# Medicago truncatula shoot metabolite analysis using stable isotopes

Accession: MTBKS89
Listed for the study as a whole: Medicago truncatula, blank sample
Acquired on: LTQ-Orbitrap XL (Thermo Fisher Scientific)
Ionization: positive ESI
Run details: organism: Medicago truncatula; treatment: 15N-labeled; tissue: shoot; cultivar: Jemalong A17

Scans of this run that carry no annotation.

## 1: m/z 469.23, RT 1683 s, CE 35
strong (>30%): 450.93 395.00 378.87 361.06 377.10 221.09 412.96
medium (5-30%): 394.35 450.23 343.16 248.92 165.00 412.35 231.05
weak (<5%): 433.10 449.33 247.03 432.27 220.33 213.17 425.20 342.55

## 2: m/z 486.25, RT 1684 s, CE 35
strong (>30%): 468.97 378.91
medium (5-30%): 468.30 450.96
weak (<5%): 382.23 395.07 360.99 450.22 413.04 343.04 440.42 221.18 377.13 412.33 220.53 364.29

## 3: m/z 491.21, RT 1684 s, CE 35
strong (>30%): 287.11
medium (5-30%): 403.30 433.24 389.27
weak (<5%): 417.17 359.16 373.25 289.15 288.02

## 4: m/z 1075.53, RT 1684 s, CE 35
strong (>30%): 1031.42 1057.40 827.30 989.48 747.19 855.53
medium (5-30%): 603.24 469.30 949.08 1025.50 987.68 936.69 510.12 959.20 765.74 449.23 953.40 722.36 1014.86 583.32 620.39 649.48

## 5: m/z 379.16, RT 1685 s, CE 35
strong (>30%): 361.03 248.99
medium (5-30%): 342.98 131.04 231.02 315.10 212.93 113.10 333.15 347.29
weak (<5%): 126.98 362.41 346.46 317.28 334.21 239.33 370.11 325.11 305.12 293.21 151.08 217.17

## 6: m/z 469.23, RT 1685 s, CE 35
strong (>30%): 394.94 451.02 360.96 378.94 377.08 220.91 412.94
medium (5-30%): 450.37 394.25 342.97 249.00 164.89 433.09 412.24 378.23
weak (<5%): 231.04 449.12 449.73 201.28 423.26 422.39 247.14

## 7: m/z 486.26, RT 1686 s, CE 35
strong (>30%): 468.98
medium (5-30%): 379.06 451.02
weak (<5%): 394.91 467.43 360.98 220.86 440.33 468.10 378.34 450.42 412.77 439.34 381.25 342.86 382.24 376.95 248.97

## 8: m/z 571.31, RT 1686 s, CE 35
strong (>30%): 553.23 305.27 535.32 552.54 287.35
medium (5-30%): 323.18 269.34 517.18 201.28 432.30 534.66 395.27 377.43 527.42 505.15
weak (<5%): 390.96 413.34 485.30 539.20 491.34 189.26 393.33

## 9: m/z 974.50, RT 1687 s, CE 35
strong (>30%): 457.29 648.91 502.89
medium (5-30%): 631.13 421.45 615.15 603.15 956.51 438.96 567.17 589.15 657.31 679.03 485.23 632.95 377.66 612.75 296.36 484.52 535.44 678.04 807.25

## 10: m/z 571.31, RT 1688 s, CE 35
strong (>30%): 305.29 553.03 287.27 535.33 323.02
medium (5-30%): 269.36 552.38 517.35 534.70 201.16
weak (<5%): 499.40 491.18 271.38 391.04 213.23 289.38 395.44 219.23 227.30 223.18 229.26 373.14

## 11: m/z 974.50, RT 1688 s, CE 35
strong (>30%): 457.38 649.20 503.16 602.94
medium (5-30%): 456.70 632.85 631.51 615.34 825.08 485.31 567.44 484.64 438.94 439.54 411.44 956.48 612.58 780.86 421.39 810.84 648.03 553.22

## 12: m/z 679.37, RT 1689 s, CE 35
strong (>30%): 661.17 503.07 457.13 647.27 555.23 615.24 484.93
medium (5-30%): 439.28 633.03 377.31 556.19 643.08 557.17 629.35 441.32 634.92 660.45 423.15 633.66
weak (<5%): 597.37 203.07 595.84

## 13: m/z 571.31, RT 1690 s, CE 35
strong (>30%): 305.18 553.05 535.14 287.27
medium (5-30%): 323.04 552.27 269.25 517.20 201.26
weak (<5%): 499.20 391.12 289.43 534.45 271.40 213.26 219.23 395.31 491.16 377.47 217.35 223.22 199.24

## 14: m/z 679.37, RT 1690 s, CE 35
strong (>30%): 661.10 503.11 457.20 555.22 647.31
medium (5-30%): 615.23 633.31 439.30 485.19 556.24 646.59 423.21 642.66 643.49 377.21 634.99 395.30 554.39 411.17
weak (<5%): 597.22 629.44 558.23

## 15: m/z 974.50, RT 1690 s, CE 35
strong (>30%): 457.23 649.25 503.16
medium (5-30%): 567.14 602.94 678.27 485.16 648.64 411.34 661.17 439.18 824.77 613.06 631.34 615.04 679.29 375.40 423.13
weak (<5%): 633.23 421.35 549.37 727.21

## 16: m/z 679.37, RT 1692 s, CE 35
strong (>30%): 503.02 457.22 661.10
medium (5-30%): 485.26 615.22 439.21 633.14 423.29 643.21 555.30 660.48 441.26 597.07 411.30 484.43 377.38 647.16
weak (<5%): 395.32 556.25 467.22 421.23 203.31

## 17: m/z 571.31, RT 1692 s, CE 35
strong (>30%): 553.13 305.16 535.19
medium (5-30%): 287.29 323.23 552.30 269.28 413.50 517.23 395.30 377.35 201.17 539.23 215.36 379.39 223.06
weak (<5%): 391.09 219.14 271.38 203.30 187.27 213.28

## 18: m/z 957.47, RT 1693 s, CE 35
strong (>30%): 939.36 316.31 805.68 691.45 471.16 444.37 443.13 895.17 458.31 339.09 503.42 692.23 355.46
medium (5-30%): 605.08 563.61 913.48 467.51 921.47 426.24 925.41 353.15 897.53

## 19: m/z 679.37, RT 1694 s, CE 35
strong (>30%): 503.05 457.20 660.99
medium (5-30%): 485.00 439.31 615.38 633.09 423.27 555.31 556.33 647.23 395.36 642.97 597.21 411.19 614.71 377.32
weak (<5%): 441.24 467.34 203.23 420.86 554.25

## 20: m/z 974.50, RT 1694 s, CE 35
strong (>30%): 457.30 649.14
medium (5-30%): 631.36 502.74 806.81 503.39 567.01 484.79 439.35 465.12 296.30 956.45 571.18 763.29 827.07 411.61 632.42 603.12 287.18 412.70 613.09 600.73

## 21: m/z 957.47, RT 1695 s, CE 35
strong (>30%): 443.31 913.56 425.24 415.29 701.42
medium (5-30%): 912.62 361.40 444.38 291.52 781.60 629.05 939.61 899.44 655.57 583.56 739.72 679.11 766.67 907.27 910.87 539.28 275.11

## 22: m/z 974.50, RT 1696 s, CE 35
strong (>30%): 457.18 648.97 827.04
medium (5-30%): 503.21 647.08 603.27 567.23 828.15 471.25 629.27 678.95 615.12 439.33 453.33 631.34 824.78 632.88 485.18 810.85 635.04 421.39 613.14

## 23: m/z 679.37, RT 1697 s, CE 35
strong (>30%): 661.14 647.29 556.27 555.29
medium (5-30%): 457.31 503.31 615.20 643.23 485.06 439.31 557.09 633.13 629.19 635.41
weak (<5%): 646.56 634.77 539.74 377.34 527.16 623.67 554.28 411.32

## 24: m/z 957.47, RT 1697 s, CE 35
strong (>30%): 913.31 824.08 912.63
medium (5-30%): 833.67 846.23 541.34 941.37 735.32 703.62 535.38 939.63 444.47 877.18 827.09 770.06 907.73 705.18 902.36 492.97 443.14 708.38 319.20

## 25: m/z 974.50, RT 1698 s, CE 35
strong (>30%): 827.12 457.23 647.05 471.23 453.36 629.29
medium (5-30%): 828.18 649.17 635.02 503.00 665.04 648.12 611.30 630.24 811.17 615.02 439.21 678.87 603.24 454.32 646.36 567.31

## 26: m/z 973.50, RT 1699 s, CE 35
strong (>30%): 929.51 688.07 789.52 453.34 471.06 797.60 937.17 965.09 955.51 965.72 777.39 369.52 645.77 834.39 591.89 681.61 796.82 843.23 627.56
medium (5-30%): 793.13 748.93 939.76

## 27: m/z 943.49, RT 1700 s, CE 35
strong (>30%): 899.54 925.38 738.30 799.37 820.32 424.45 785.75 535.33 912.25 833.18
medium (5-30%): 748.18 813.49 541.28 909.78 593.27 823.39 907.38 579.07 510.30 926.04 857.53 275.98

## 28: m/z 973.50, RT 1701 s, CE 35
strong (>30%): 457.56 828.18 827.33 567.09 649.31 456.96 439.09 602.81 629.28
medium (5-30%): 678.98 648.64 503.12 956.69 471.58 454.34 942.45 436.73 393.17 647.53 630.27 413.48 806.81

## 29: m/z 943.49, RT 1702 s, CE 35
strong (>30%): 925.47 748.34 924.82 832.56
medium (5-30%): 781.60 391.24 721.38 846.30 590.64 899.34 319.16 765.25 907.55 843.40 848.90 867.46 855.49 673.18 911.74 629.11 695.48 537.42

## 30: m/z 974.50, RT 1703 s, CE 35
strong (>30%): 827.13 471.25 647.04 453.34 629.14
medium (5-30%): 457.34 828.25 649.11 635.04 664.94 648.14 503.06 810.96 454.36 611.34 630.27 472.37 646.39 435.41 441.28 567.32 439.24

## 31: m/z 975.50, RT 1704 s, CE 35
strong (>30%): 957.35 798.94 503.59 457.56 882.74 631.35 913.40 567.32 958.57
medium (5-30%): 893.79 551.72 928.46 889.58 931.85 931.13 943.07 706.43 458.26 768.71 929.51 771.45 421.47

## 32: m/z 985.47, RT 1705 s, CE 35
strong (>30%): 790.98 808.95 773.20 949.00 967.03
medium (5-30%): 457.39 503.08 762.97 745.02 678.94 661.19 439.17 615.22 465.01 941.42 307.04 966.34 456.76 930.82 633.20 939.53 755.20

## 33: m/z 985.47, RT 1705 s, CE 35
strong (>30%): 942.56
medium (5-30%): 941.70 509.46 968.40 728.30 950.12 839.87 455.17 896.89 338.83 393.11 892.67 423.28 762.41 731.30 716.49 908.58 856.27 803.86 722.50 938.48 449.39

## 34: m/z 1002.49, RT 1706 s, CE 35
strong (>30%): 825.48 826.36 547.40 984.24 677.03 966.38
medium (5-30%): 985.04 548.33 840.44 557.56 798.19 916.40 470.31 832.26 739.31 697.31 757.46 802.03 375.51 725.81 659.33 956.95

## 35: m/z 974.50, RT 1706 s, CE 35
strong (>30%): 956.17 457.17 942.42 550.18 503.15 930.74 938.36
medium (5-30%): 875.77 704.44 533.46 834.96 650.23 635.38 630.42 804.44 771.20 812.50 898.32 649.08 640.14 463.39 633.34

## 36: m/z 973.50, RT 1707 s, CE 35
strong (>30%): 827.32 955.56 927.27 761.51 471.23
medium (5-30%): 750.19 502.29 491.81 452.78 628.84 954.59 909.13 534.32 851.47 459.42 775.11 937.55 934.39 804.39 637.54 911.64 614.72

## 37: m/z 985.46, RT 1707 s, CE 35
strong (>30%): 791.12 966.85 773.33 809.14 949.05 457.23 503.04
medium (5-30%): 763.04 790.41 755.14 678.96 439.27 921.16 772.64 660.94 745.24 482.83 939.54 464.81 808.44 615.07 306.99

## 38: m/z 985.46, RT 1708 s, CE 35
strong (>30%): 968.00 942.49 941.39 817.11 726.85 790.27
medium (5-30%): 822.35 892.63 833.02 751.37 823.20 738.57 714.33 922.48 379.13 968.71 707.57 924.42 410.97 846.05 954.05 544.44

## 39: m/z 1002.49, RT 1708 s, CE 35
strong (>30%): 981.19 982.22 547.41 984.29 826.45 825.42 819.34 877.57 471.25 967.05 839.78 695.55 878.28 900.27 501.20 958.01 835.16 822.43 488.48 941.69 737.57 820.33

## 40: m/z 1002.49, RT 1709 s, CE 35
strong (>30%): 615.38 454.31 958.94 826.50 795.40 487.53 395.67 597.43 798.62 863.61 840.84 677.32 702.53 593.23 841.83 433.06 986.18 510.30 870.89 984.84 901.40 858.22

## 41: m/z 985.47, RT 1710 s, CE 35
strong (>30%): 791.24 773.14 457.28 948.94 762.89 966.52 808.65 939.41 790.59 967.25
medium (5-30%): 503.15 809.34 931.15 940.48 745.11 660.71 678.81 483.08 941.50 507.28 615.17 921.19

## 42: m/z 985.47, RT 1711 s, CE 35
strong (>30%): 941.73 942.55 969.60 968.41
medium (5-30%): 946.37 967.49 586.96 603.51 855.83 778.28 614.37 506.13 791.96 523.22 823.46 937.55 488.14 680.62 646.61 763.50 623.39 761.30

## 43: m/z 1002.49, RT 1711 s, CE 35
strong (>30%): 826.16 547.56 984.49 982.15 548.42 878.79 919.61 983.40 775.12 957.54 958.50 826.79 877.70 951.90
medium (5-30%): 756.69 682.74 714.47 695.44 457.45 981.14 801.51 840.24

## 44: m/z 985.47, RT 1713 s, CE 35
strong (>30%): 941.27 967.63
medium (5-30%): 567.31 949.39 898.91 839.46 837.05 749.41 966.34 920.93 417.13 509.27 628.54 533.97 799.14 483.22 646.81 814.52 791.74 408.48 809.23 852.87

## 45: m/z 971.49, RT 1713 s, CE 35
strong (>30%): 953.20 947.63 886.96 927.47 722.38 889.97 921.27 824.92 881.29 809.36 798.74 928.12
medium (5-30%): 757.74 866.67 771.27 843.54 529.39 912.63 923.12 581.39 543.23 773.37

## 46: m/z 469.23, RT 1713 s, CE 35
strong (>30%): 451.17 378.99 221.06 425.22
medium (5-30%): 395.02 361.06 423.50 433.18 412.84 165.07 248.91 437.29 446.07 450.52 306.83 377.07 325.15 345.27 323.04 429.26 343.17 388.30

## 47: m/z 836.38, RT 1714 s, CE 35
strong (>30%): 461.06 443.07 479.13 354.94 303.21 336.98
medium (5-30%): 319.14 339.04 792.48 357.04 483.96 791.56 425.10 478.41 296.70 249.10 321.10 273.08 497.05 818.88 567.18 584.77

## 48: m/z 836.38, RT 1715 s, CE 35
strong (>30%): 461.08 479.09 443.20 303.05 354.94 319.07 338.93 336.93
medium (5-30%): 296.88 496.95 425.13 484.12 357.13 321.13 566.97 791.29 249.15 317.29 478.45 273.20 340.20 817.35

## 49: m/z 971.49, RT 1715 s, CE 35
strong (>30%): 927.38 839.01 797.39 809.45 939.18 953.82 709.36 733.36
medium (5-30%): 756.42 750.88 776.39 855.35 777.35 762.20 543.45 328.07 663.24 615.58 470.32 788.29 497.32 717.53

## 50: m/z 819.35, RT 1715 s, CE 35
strong (>30%): 775.37
medium (5-30%): 801.35 467.40 774.25 733.54 627.57 760.43 759.45
weak (<5%): 664.59 802.31 715.63 660.46 773.19 533.50 694.97 509.56 374.78 657.24 471.52 631.07 429.18 499.48

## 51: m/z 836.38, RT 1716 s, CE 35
strong (>30%): 461.14 478.95 319.15 443.08 339.13 303.04 462.22 355.13 444.16 337.02
medium (5-30%): 479.89 354.48 248.95 460.44 338.13 584.88 792.58 793.40 567.13 496.94 340.24 356.86

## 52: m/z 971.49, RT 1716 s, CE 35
strong (>30%): 954.56 928.20 885.64 928.89
medium (5-30%): 615.52 926.12 939.95 792.39 797.52 886.70 575.14 530.07 646.25 911.11 369.16 896.69 790.29 810.74 924.37 805.65 897.83 774.24

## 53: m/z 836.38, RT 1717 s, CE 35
strong (>30%): 478.87 461.19 443.07 355.02 336.98 319.07 460.55
medium (5-30%): 357.08 303.20 425.00 496.82 320.87 338.95 354.29 296.88 549.30 584.83 483.92 340.18 273.10 567.07 791.40

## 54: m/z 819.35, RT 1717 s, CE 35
strong (>30%): 775.39
medium (5-30%): 801.19 467.25 786.96 575.15 508.74 657.54 591.73
weak (<5%): 463.24 631.38 549.38 714.44 677.51 571.44 643.32 369.34 629.11 590.87 493.41 703.93 348.37 773.43

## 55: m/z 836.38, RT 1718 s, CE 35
strong (>30%): 461.14 443.04 478.96 819.40 479.98 336.94 355.02 303.06 462.10
medium (5-30%): 340.37 818.46 484.03 567.09 793.50 497.28 792.67 339.11 320.32 297.04 319.21 750.28 304.25

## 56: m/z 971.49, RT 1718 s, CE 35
strong (>30%): 927.53 885.52
medium (5-30%): 709.29 953.36 955.44 944.52 797.89 939.53 781.53 669.98 455.30 685.31 811.00 589.36 821.23 547.44 829.15 769.09 382.33 751.40 609.20 567.63

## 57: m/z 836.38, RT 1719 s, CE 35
strong (>30%): 461.05 443.04 479.09 303.15 354.97 337.07
medium (5-30%): 319.20 339.01 791.30 357.03 566.89 818.74 320.80 793.56 340.18 497.14 484.11 478.46 248.02 804.62 575.53 818.11

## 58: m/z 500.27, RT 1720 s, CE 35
strong (>30%): 409.01 307.24 465.00 426.94 324.81 482.76
medium (5-30%): 306.63 375.17 289.14 392.91 391.15 163.06 412.08 270.93 357.20 481.33 482.05 362.99 333.60
weak (<5%): 323.43 468.28 352.05

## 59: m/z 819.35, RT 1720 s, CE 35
strong (>30%): 775.55 801.30 774.70 467.29
medium (5-30%): 786.96 721.43 606.88 733.34 802.17 783.49 435.22 759.01 597.45 776.32 549.61 640.56 773.67 710.06 751.29 769.32 603.77 649.53

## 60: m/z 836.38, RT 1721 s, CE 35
strong (>30%): 819.47 461.01 478.95 775.19 793.34 531.63 742.49 480.05 304.06
medium (5-30%): 354.96 595.50 759.51 321.82 338.26 462.18 297.12 552.15 512.71 336.75 735.43 800.85 319.28

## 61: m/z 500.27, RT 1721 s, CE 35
strong (>30%): 306.99 409.05 426.88 465.21 325.01 482.72
medium (5-30%): 375.03 393.15 289.15 464.54 391.07 162.96 324.33 392.47 481.10 363.17 334.18 467.13 425.82
weak (<5%): 323.15 380.60 288.52

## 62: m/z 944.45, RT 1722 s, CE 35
strong (>30%): 457.38 747.39 503.17 439.38
medium (5-30%): 687.11 705.20 714.87 700.90 456.67 750.82 704.60 421.36 733.09 668.98 729.07 746.76 484.99 651.45 926.50 661.19 908.64 593.06

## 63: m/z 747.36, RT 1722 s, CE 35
strong (>30%): 701.17 439.29 421.32 575.32 393.32 467.30
medium (5-30%): 655.10 729.43 683.34 375.32 395.39 423.35 355.32 449.41 655.71 403.45 485.46 309.24 703.36 665.27 657.24 327.30
